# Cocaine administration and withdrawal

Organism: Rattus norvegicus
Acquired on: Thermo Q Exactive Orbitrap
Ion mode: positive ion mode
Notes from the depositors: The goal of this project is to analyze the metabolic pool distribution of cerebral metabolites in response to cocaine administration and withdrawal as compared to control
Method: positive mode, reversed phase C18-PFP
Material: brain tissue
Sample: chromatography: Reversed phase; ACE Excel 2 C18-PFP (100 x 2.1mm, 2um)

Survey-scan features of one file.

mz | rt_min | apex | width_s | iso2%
189.0 | 3.87 | 6.5e4 | 2 | -
724.9 | 3.87 | 4.7e4 | 3 | -
157.2 | 3.87 | 4.7e4 | 5 | -
850.6 | 3.87 | 4.5e4 | 2 | -
548.5 | 3.87 | 3.0e4 | 2 | -
490.1 | 3.88 | 1.2e5 | 1 | -
352.1 | 3.88 | 1.1e5 | 2 | 11
482.3 | 3.88 | 6.1e4 | 2 | -
472.2 | 3.88 | 5.0e4 | 2 | -
622.8 | 3.88 | 3.9e4 | 4 | -
652.7 | 3.88 | 3.8e4 | 3 | -
635.7 | 3.88 | 3.7e4 | 2 | -
925.8 | 3.88 | 3.4e4 | 3 | -
929.9 | 3.88 | 3.1e4 | 3 | -
960.4 | 3.88 | 2.8e4 | 4 | -
711.0 | 3.88 | 2.7e4 | 2 | -
626.0 | 3.89 | 1.2e5 | 2 | -
619.9 | 3.89 | 1.2e5 | 2 | -
334.2 | 3.89 | 1.1e5 | 2 | -
472.4 | 3.89 | 7.5e4 | 3 | -
325.3 | 3.89 | 7.0e4 | 2 | 18
921.4 | 3.89 | 6.9e4 | 3 | 29
628.3 | 3.89 | 5.9e4 | 4 | -
410.1 | 3.89 | 5.8e4 | 2 | -
491.8 | 3.89 | 5.2e4 | 2 | -
412.2 | 3.89 | 4.6e4 | 2 | -
403.2 | 3.89 | 4.4e4 | 3 | -
414.2 | 3.89 | 4.2e4 | 2 | -
411.2 | 3.89 | 4.2e4 | 2 | -
657.1 | 3.89 | 3.9e4 | 2 | -
633.3 | 3.89 | 3.7e4 | 3 | -
630.4 | 3.89 | 3.4e4 | 2 | -
924.8 | 3.89 | 3.4e4 | 4 | -
631.3 | 3.89 | 3.3e4 | 5 | -
482.8 | 3.89 | 2.8e4 | 3 | -
413.2 | 3.89 | 2.7e4 | 2 | -
401.1 | 3.89 | 7.1e4 | 3 | -
402.1 | 3.89 | 5.9e4 | 2 | -
624.0 | 3.89 | 5.2e4 | 3 | -
621.8 | 3.89 | 5.0e4 | 2 | -
404.1 | 3.89 | 4.9e4 | 2 | -
921.8 | 3.89 | 4.7e4 | 3 | -
497.2 | 3.89 | 4.5e4 | 2 | -
656.0 | 3.89 | 3.6e4 | 3 | -
323.2 | 3.89 | 3.2e4 | 4 | -
653.1 | 3.89 | 2.6e4 | 4 | -
387.2 | 3.89 | 2.6e4 | 4 | -
197.1 | 3.90 | 9.6e4 | 3 | -
212.9 | 3.90 | 7.6e4 | 3 | -
650.5 | 3.90 | 7.4e4 | 3 | -
455.4 | 3.90 | 5.4e4 | 2 | -
496.2 | 3.90 | 4.0e4 | 4 | -
400.1 | 3.90 | 2.8e4 | 2 | -
329.4 | 3.90 | 2.7e4 | 7 | -
222.1 | 3.91 | 4.7e4 | 4 | -
893.8 | 3.91 | 2.7e4 | 5 | -
335.2 | 3.91 | 6.2e4 | 2 | 17
973.1 | 3.91 | 5.4e4 | 3 | -
504.4 | 3.92 | 4.0e4 | 3 | -
514.3 | 3.92 | 3.2e4 | 3 | -
190.1 | 3.92 | 2.7e4 | 3 | -
494.8 | 3.92 | 2.6e4 | 3 | -
164.1 | 3.93 | 8.2e4 | 8 | -
513.8 | 3.93 | 7.0e4 | 3 | -
502.8 | 3.93 | 6.9e4 | 2 | -
503.4 | 3.93 | 4.4e4 | 2 | -
494.1 | 3.93 | 3.8e4 | 2 | -
904.1 | 3.94 | 1.0e5 | 3 | -
146.3 | 3.94 | 6.9e4 | 9 | -
912.6 | 3.94 | 6.3e4 | 4 | -
224.1 | 3.94 | 5.1e4 | 3 | -
976.2 | 3.94 | 3.9e4 | 5 | -
963.8 | 3.94 | 3.4e4 | 3 | -
672.6 | 3.94 | 3.0e4 | 4 | -
225.1 | 3.94 | 2.8e4 | 7 | -
211.2 | 3.94 | 4.3e4 | 3 | -
855.7 | 3.94 | 4.1e4 | 3 | -
284.0 | 3.94 | 3.9e4 | 2 | -
975.7 | 3.94 | 3.9e4 | 3 | -
914.9 | 3.94 | 3.7e4 | 4 | -
148.1 | 3.94 | 3.6e4 | 19 | -
983.7 | 3.94 | 3.5e4 | 3 | -
885.3 | 3.94 | 2.9e4 | 3 | -
883.6 | 3.94 | 2.8e4 | 5 | -
912.3 | 3.95 | 9.1e4 | 2 | -
642.2 | 3.95 | 3.9e4 | 4 | -
101.2 | 3.95 | 3.9e4 | 48 | -
985.1 | 3.95 | 3.3e4 | 2 | -
274.1 | 3.95 | 3.1e4 | 3 | -
884.0 | 3.95 | 3.0e4 | 2 | -
863.0 | 3.95 | 2.9e4 | 2 | -
930.4 | 3.95 | 2.8e4 | 4 | -
154.3 | 3.95 | 2.8e4 | 3 | -
894.9 | 3.95 | 2.7e4 | 5 | -
306.2 | 3.96 | 1.2e5 | 3 | -
159.1 | 3.96 | 7.9e4 | 2 | -
217.2 | 3.96 | 6.1e4 | 6 | -
905.1 | 3.96 | 5.7e4 | 4 | -
177.0 | 3.96 | 5.3e4 | 34 | -
293.0 | 3.96 | 5.3e4 | 2 | -
191.2 | 3.96 | 4.7e4 | 7 | -
779.6 | 3.96 | 3.4e4 | 3 | -
469.1 | 3.96 | 3.1e4 | 3 | -
694.5 | 3.96 | 3.0e4 | 3 | -
969.9 | 3.96 | 3.0e4 | 5 | -
840.9 | 3.96 | 2.7e4 | 4 | -
835.7 | 3.96 | 2.7e4 | 1 | -
991.1 | 3.96 | 2.7e4 | 8 | -
875.2 | 3.96 | 2.6e4 | 5 | -
846.9 | 3.96 | 2.6e4 | 5 | -
524.8 | 3.97 | 8.8e4 | 1 | -
294.2 | 3.97 | 8.0e4 | 2 | -
516.4 | 3.97 | 7.9e4 | 3 | -
536.0 | 3.97 | 6.2e4 | 3 | -
526.5 | 3.97 | 4.4e4 | 2 | -
814.2 | 3.97 | 3.8e4 | 2 | -
525.5 | 3.97 | 3.7e4 | 4 | -
823.7 | 3.97 | 3.4e4 | 3 | -
891.3 | 3.97 | 3.2e4 | 5 | -
913.8 | 3.97 | 3.0e4 | 5 | -
858.6 | 3.97 | 2.8e4 | 4 | -
857.6 | 3.97 | 2.8e4 | 3 | -
834.7 | 3.97 | 2.7e4 | 3 | -
319.2 | 3.97 | 2.7e4 | 3 | -
318.1 | 3.97 | 5.3e4 | 2 | -
317.2 | 3.97 | 4.7e4 | 2 | -
896.0 | 3.97 | 4.0e4 | 5 | -
770.5 | 3.97 | 3.9e4 | 2 | -
831.1 | 3.98 | 6.3e4 | 3 | -
830.4 | 3.98 | 5.5e4 | 2 | -
797.3 | 3.98 | 3.8e4 | 3 | -
791.9 | 3.98 | 3.7e4 | 4 | -
901.6 | 3.98 | 3.1e4 | 3 | -
220.1 | 3.99 | 1.2e5 | 2 | -
305.1 | 3.99 | 5.1e4 | 2 | -
203.1 | 3.99 | 5.1e4 | 4 | -
219.4 | 3.99 | 4.4e4 | 3 | -
95.1 | 3.99 | 4.3e4 | 5 | -
524.3 | 4.00 | 5.9e4 | 2 | -
548.5 | 4.00 | 4.8e4 | 3 | -
728.3 | 4.00 | 3.4e4 | 2 | -
532.7 | 4.00 | 2.7e4 | 2 | -
740.2 | 4.00 | 2.7e4 | 2 | -
546.9 | 4.01 | 9.8e4 | 2 | -
242.1 | 4.01 | 5.3e4 | 2 | -
722.3 | 4.01 | 3.8e4 | 3 | -
743.8 | 4.01 | 3.1e4 | 5 | -
934.0 | 4.01 | 3.1e4 | 4 | -
374.3 | 4.01 | 2.8e4 | 2 | -
926.1 | 4.02 | 2.9e4 | 3 | -
785.5 | 4.02 | 2.8e4 | 2 | -
773.4 | 4.02 | 2.7e4 | 3 | -
768.3 | 4.02 | 1.1e5 | 2 | 21
298.2 | 4.02 | 7.0e4 | 2 | -
776.1 | 4.02 | 5.5e4 | 3 | -
936.9 | 4.02 | 5.5e4 | 3 | -
299.3 | 4.02 | 5.1e4 | 2 | -
790.2 | 4.02 | 4.1e4 | 3 | -
967.2 | 4.02 | 4.0e4 | 3 | -
975.0 | 4.02 | 3.8e4 | 2 | -
874.1 | 4.02 | 3.8e4 | 3 | -
783.8 | 4.02 | 3.7e4 | 3 | -
973.6 | 4.02 | 3.7e4 | 3 | -
982.5 | 4.02 | 3.6e4 | 3 | -
428.4 | 4.02 | 3.5e4 | 2 | -
789.1 | 4.02 | 3.0e4 | 3 | -
803.2 | 4.02 | 2.7e4 | 5 | -
966.1 | 4.02 | 2.6e4 | 5 | -
773.8 | 4.03 | 9.2e4 | 2 | -
812.4 | 4.03 | 6.2e4 | 3 | -
786.3 | 4.03 | 4.9e4 | 4 | -
340.3 | 4.03 | 4.1e4 | 4 | -
961.6 | 4.03 | 4.0e4 | 3 | -
776.8 | 4.03 | 3.7e4 | 2 | -
802.8 | 4.03 | 3.7e4 | 4 | -
803.9 | 4.03 | 3.6e4 | 4 | -
869.6 | 4.03 | 3.5e4 | 2 | -
804.8 | 4.03 | 3.3e4 | 2 | -
981.2 | 4.03 | 3.2e4 | 4 | -
966.9 | 4.03 | 3.0e4 | 4 | -
960.4 | 4.03 | 3.0e4 | 7 | -
568.9 | 4.04 | 6.2e4 | 2 | -
570.4 | 4.04 | 3.9e4 | 4 | -
774.4 | 4.04 | 3.3e4 | 4 | -
975.6 | 4.04 | 2.9e4 | 2 | -
804.4 | 4.04 | 2.8e4 | 4 | -
119.1 | 4.04 | 5.6e4 | 86 | -
391.1 | 4.04 | 5.5e4 | 2 | -
560.3 | 4.04 | 4.9e4 | 2 | -
916.9 | 4.04 | 3.9e4 | 5 | -
974.3 | 4.04 | 3.6e4 | 3 | -
579.8 | 4.04 | 3.5e4 | 2 | -
907.3 | 4.04 | 3.4e4 | 4 | -
980.5 | 4.04 | 2.7e4 | 4 | -
956.9 | 4.05 | 3.3e4 | 3 | -
334.2 | 4.05 | 3.0e4 | 3 | -
934.2 | 4.07 | 1.1e5 | 2 | -
997.0 | 4.07 | 5.6e4 | 3 | -
380.3 | 4.07 | 5.5e4 | 2 | -
943.2 | 4.07 | 2.9e4 | 3 | -
989.6 | 4.07 | 2.9e4 | 3 | -
953.4 | 4.07 | 2.9e4 | 2 | -
405.8 | 4.08 | 8.8e4 | 3 | -
591.0 | 4.08 | 6.8e4 | 3 | -
928.7 | 4.08 | 6.7e4 | 2 | -
941.7 | 4.08 | 5.9e4 | 3 | -
582.4 | 4.08 | 5.2e4 | 3 | -
592.3 | 4.08 | 5.2e4 | 3 | -
407.5 | 4.08 | 3.1e4 | 2 | -
908.0 | 4.08 | 3.0e4 | 4 | -
726.4 | 4.08 | 2.7e4 | 3 | -
963.3 | 4.08 | 2.7e4 | 6 | -
601.9 | 4.08 | 2.7e4 | 2 | -
717.2 | 4.08 | 2.6e4 | 4 | -
911.1 | 4.08 | 2.7e4 | 5 | -
948.4 | 4.09 | 7.2e4 | 3 | -
949.0 | 4.09 | 6.8e4 | 4 | -
919.8 | 4.09 | 4.1e4 | 3 | -
241.1 | 4.09 | 3.2e4 | 2 | -
991.1 | 4.10 | 4.5e4 | 4 | -
983.7 | 4.10 | 4.5e4 | 4 | -
363.1 | 4.10 | 2.9e4 | 2 | -
129.2 | 4.10 | 8.9e4 | 3 | -
982.9 | 4.10 | 4.5e4 | 2 | -
160.2 | 4.10 | 4.2e4 | 8 | -
86.5 | 4.10 | 3.7e4 | 4 | -
614.4 | 4.10 | 3.6e4 | 2 | -
993.9 | 4.10 | 3.1e4 | 5 | -
420.4 | 4.11 | 1.2e5 | 2 | -
300.2 | 4.11 | 6.8e4 | 2 | -
613.0 | 4.11 | 6.3e4 | 2 | -
991.7 | 4.11 | 5.8e4 | 5 | -
422.1 | 4.11 | 4.6e4 | 3 | -
604.3 | 4.11 | 3.9e4 | 3 | -
125.2 | 4.11 | 3.5e4 | 67 | -
301.2 | 4.11 | 3.4e4 | 3 | -
302.1 | 4.11 | 3.2e4 | 3 | -
95.5 | 4.12 | 1.2e5 | 4 | -
849.0 | 4.12 | 5.6e4 | 3 | -
848.3 | 4.12 | 4.5e4 | 3 | -
889.6 | 4.12 | 3.4e4 | 4 | -
914.2 | 4.12 | 3.0e4 | 6 | -
194.2 | 4.13 | 7.4e4 | 3 | -
862.6 | 4.13 | 4.5e4 | 2 | -
326.0 | 4.13 | 4.3e4 | 6 | -
975.2 | 4.13 | 4.1e4 | 2 | -
859.1 | 4.13 | 3.7e4 | 3 | -
745.1 | 4.13 | 3.2e4 | 2 | -
750.7 | 4.13 | 3.1e4 | 2 | -
854.7 | 4.13 | 3.1e4 | 3 | -
254.1 | 4.13 | 2.9e4 | 3 | -
924.9 | 4.13 | 2.7e4 | 3 | -
840.8 | 4.13 | 8.1e4 | 3 | -
908.5 | 4.13 | 8.0e4 | 3 | -
955.7 | 4.13 | 3.7e4 | 3 | -
745.5 | 4.13 | 3.5e4 | 3 | -
845.2 | 4.13 | 3.0e4 | 2 | -
861.8 | 4.13 | 2.9e4 | 4 | -
913.8 | 4.14 | 5.5e4 | 4 | -
429.5 | 4.14 | 5.2e4 | 2 | -
921.8 | 4.14 | 4.0e4 | 2 | -
331.2 | 4.14 | 3.7e4 | 6 | -
913.0 | 4.14 | 3.4e4 | 5 | -
626.5 | 4.14 | 3.3e4 | 2 | -
831.9 | 4.15 | 9.5e4 | 2 | -
435.0 | 4.15 | 8.6e4 | 2 | -
173.0 | 4.15 | 8.3e4 | 78 | -
308.3 | 4.15 | 5.4e4 | 4 | -
208.1 | 4.15 | 4.3e4 | 5 | -
981.5 | 4.15 | 3.9e4 | 4 | -
94.8 | 4.15 | 3.7e4 | 7 | -
228.1 | 4.15 | 3.1e4 | 10 | -
278.0 | 4.15 | 2.8e4 | 3 | -
912.5 | 4.15 | 2.8e4 | 3 | -
636.5 | 4.15 | 2.7e4 | 3 | -
832.5 | 4.15 | 8.2e4 | 3 | -
823.9 | 4.15 | 5.6e4 | 4 | -
308.2 | 4.15 | 4.5e4 | 3 | -
834.5 | 4.15 | 3.4e4 | 3 | -
851.0 | 4.15 | 2.9e4 | 2 | -
905.2 | 4.15 | 2.7e4 | 4 | -
665.4 | 4.17 | 8.6e4 | 2 | -
666.1 | 4.17 | 7.5e4 | 3 | -
451.4 | 4.17 | 5.5e4 | 2 | -
432.7 | 4.17 | 5.3e4 | 2 | -
444.1 | 4.17 | 4.3e4 | 2 | -
445.1 | 4.17 | 2.8e4 | 4 | -
648.4 | 4.17 | 2.6e4 | 2 | -
810.6 | 4.18 | 4.6e4 | 3 | -
346.2 | 4.18 | 7.7e4 | 2 | -
315.2 | 4.18 | 4.9e4 | 2 | -
316.1 | 4.18 | 4.2e4 | 2 | -
996.5 | 4.18 | 3.8e4 | 4 | -
299.2 | 4.18 | 3.0e4 | 2 | -
890.0 | 4.18 | 2.6e4 | 5 | -
298.2 | 4.19 | 5.8e4 | 2 | -
995.3 | 4.19 | 3.7e4 | 5 | -
895.1 | 4.19 | 3.3e4 | 2 | -
453.2 | 4.19 | 3.2e4 | 3 | -
687.5 | 4.20 | 1.1e5 | 2 | -
928.7 | 4.20 | 1.1e5 | 3 | 14
811.5 | 4.20 | 8.3e4 | 3 | -
884.7 | 4.20 | 8.3e4 | 3 | -
466.1 | 4.20 | 7.1e4 | 2 | -
806.1 | 4.20 | 6.0e4 | 3 | -
851.7 | 4.20 | 5.3e4 | 4 | -
961.0 | 4.20 | 5.0e4 | 3 | -
828.0 | 4.20 | 4.7e4 | 3 | -
954.7 | 4.20 | 4.3e4 | 3 | -
458.7 | 4.20 | 3.8e4 | 2 | -
886.3 | 4.20 | 3.7e4 | 4 | -
840.5 | 4.20 | 3.6e4 | 3 | -
879.0 | 4.20 | 3.3e4 | 2 | -
680.5 | 4.20 | 3.3e4 | 2 | -
678.8 | 4.20 | 3.1e4 | 3 | -
969.6 | 4.20 | 6.4e4 | 2 | -
968.7 | 4.20 | 5.9e4 | 3 | -
879.8 | 4.20 | 4.5e4 | 2 | -
828.8 | 4.20 | 4.2e4 | 2 | -
947.0 | 4.20 | 4.1e4 | 5 | -
950.4 | 4.20 | 3.7e4 | 3 | -
886.7 | 4.20 | 3.6e4 | 3 | -
977.4 | 4.20 | 3.6e4 | 3 | -
971.8 | 4.20 | 3.6e4 | 4 | -
465.0 | 4.20 | 3.5e4 | 4 | -
945.5 | 4.20 | 3.5e4 | 4 | -
805.8 | 4.20 | 3.0e4 | 4 | -
957.4 | 4.20 | 2.9e4 | 2 | -
679.3 | 4.20 | 2.6e4 | 3 | -
224.2 | 4.21 | 7.7e4 | 2 | -
882.3 | 4.21 | 5.3e4 | 3 | -
948.0 | 4.21 | 4.2e4 | 2 | -
954.1 | 4.21 | 4.2e4 | 4 | -
960.2 | 4.21 | 4.1e4 | 3 | -
950.9 | 4.21 | 4.0e4 | 3 | -
816.8 | 4.21 | 3.6e4 | 4 | -
856.6 | 4.21 | 3.2e4 | 4 | -
936.3 | 4.21 | 2.8e4 | 4 | -
864.8 | 4.22 | 1.2e5 | 2 | -
709.5 | 4.22 | 7.5e4 | 2 | -
869.6 | 4.22 | 7.4e4 | 2 | -
467.5 | 4.22 | 5.9e4 | 3 | -
865.5 | 4.22 | 5.6e4 | 2 | -
885.2 | 4.22 | 5.0e4 | 2 | -
473.5 | 4.22 | 4.9e4 | 3 | -
462.0 | 4.22 | 4.5e4 | 2 | -
784.4 | 4.22 | 3.5e4 | 6 | -
949.8 | 4.22 | 3.4e4 | 4 | -
868.5 | 4.22 | 2.7e4 | 5 | -
893.9 | 4.22 | 2.6e4 | 7 | -
932.2 | 4.23 | 1.1e5 | 3 | -
872.0 | 4.23 | 6.0e4 | 3 | -
285.2 | 4.23 | 3.7e4 | 4 | -
937.8 | 4.23 | 3.5e4 | 4 | -
474.3 | 4.23 | 3.3e4 | 4 | -
814.2 | 4.23 | 2.9e4 | 5 | -
286.2 | 4.24 | 1.1e5 | 3 | -
932.8 | 4.24 | 9.1e4 | 4 | -
294.3 | 4.24 | 7.4e4 | 2 | -
287.2 | 4.24 | 5.9e4 | 2 | -
482.4 | 4.24 | 4.8e4 | 3 | -
330.2 | 4.24 | 4.0e4 | 3 | -
391.0 | 4.24 | 2.9e4 | 3 | -
731.5 | 4.25 | 1.0e5 | 2 | -
488.2 | 4.25 | 8.6e4 | 2 | -
495.4 | 4.25 | 7.5e4 | 2 | -
303.1 | 4.25 | 3.0e4 | 2 | -
888.3 | 4.26 | 3.2e4 | 3 | -
476.7 | 4.26 | 3.2e4 | 3 | -
510.2 | 4.27 | 1.2e5 | 2 | -
497.1 | 4.27 | 8.8e4 | 1 | -
753.5 | 4.27 | 8.8e4 | 2 | -
491.3 | 4.27 | 7.4e4 | 2 | -
502.8 | 4.27 | 6.4e4 | 2 | -
760.3 | 4.27 | 3.6e4 | 2 | -
269.0 | 4.27 | 2.8e4 | 5 | -
789.3 | 4.27 | 2.6e4 | 2 | -
765.9 | 4.28 | 4.8e4 | 3 | -
782.1 | 4.28 | 2.9e4 | 2 | -
775.8 | 4.29 | 3.9e4 | 4 | -
368.3 | 4.29 | 3.7e4 | 8 | -
839.7 | 4.29 | 3.5e4 | 2 | -
781.1 | 4.29 | 3.3e4 | 3 | -
987.5 | 4.29 | 1.2e5 | 3 | -
775.5 | 4.29 | 1.1e5 | 4 | -
517.4 | 4.29 | 8.0e4 | 3 | -
966.0 | 4.29 | 7.7e4 | 4 | -
992.3 | 4.29 | 6.7e4 | 3 | -
511.8 | 4.29 | 6.4e4 | 3 | 18
994.3 | 4.29 | 6.4e4 | 3 | -
524.6 | 4.29 | 5.7e4 | 2 | -
991.1 | 4.29 | 5.5e4 | 4 | -
519.0 | 4.29 | 4.2e4 | 4 | -
995.7 | 4.29 | 3.1e4 | 3 | -
984.6 | 4.30 | 1.0e5 | 1 | -
983.9 | 4.30 | 8.5e4 | 3 | -
981.5 | 4.30 | 7.7e4 | 2 | -
506.2 | 4.30 | 6.0e4 | 2 | -
998.7 | 4.30 | 6.0e4 | 4 | -
518.5 | 4.30 | 5.5e4 | 2 | -
